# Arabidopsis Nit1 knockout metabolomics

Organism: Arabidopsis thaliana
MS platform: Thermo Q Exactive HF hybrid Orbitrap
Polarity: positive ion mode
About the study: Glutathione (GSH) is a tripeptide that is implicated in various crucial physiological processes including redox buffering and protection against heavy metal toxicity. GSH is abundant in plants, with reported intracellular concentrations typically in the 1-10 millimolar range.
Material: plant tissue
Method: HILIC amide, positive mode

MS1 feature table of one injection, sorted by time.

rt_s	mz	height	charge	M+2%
574	74.097	2.5e6	1	-
575	264.192	1.1e6	1	-
575	204.134	1.6e6	1	-
575	226.116	6.2e5	-	-
577	130.050	8.6e5	-	-
577	293.182	6.6e5	1	-
577	147.077	1.5e6	-	-
577	276.167	1.4e6	1	-
578	260.053	1.1e6	1	-
578	218.072	7.9e5	2	-
579	365.106	1.6e6	1	-
579	360.150	7.9e5	1	-
579	136.062	5.3e5	-	-
580	118.086	3.7e6	-	-
580	304.187	1.3e6	1	-
580	250.094	9.8e5	1	-
580	99.784	6.1e5	-	-
580	296.030	6.3e5	-	-
580	492.193	5.2e5	-	-
580	262.104	9.0e5	1	-
581	74.097	2.6e6	-	-
581	118.065	1.8e6	-	-
582	211.064	5.3e5	-	-
582	88.076	2.9e6	-	-
582	302.117	7.6e5	1	-
583	204.134	9.5e5	1	-
583	276.156	9.0e5	1	-
583	184.986	7.4e5	-	-
583	170.118	6.0e5	-	-
583	79.021	5.3e5	-	-
584	118.065	1.9e6	-	-
584	102.128	7.9e5	-	-
584	355.012	7.0e5	1	67
584	337.172	5.7e5	1	-
585	289.162	6.3e5	-	-
586	88.076	2.8e6	-	-
587	298.188	3.4e6	1	-
587	374.130	3.3e6	1	3
587	304.151	2.8e6	1	-
587	379.085	2.3e6	1	2
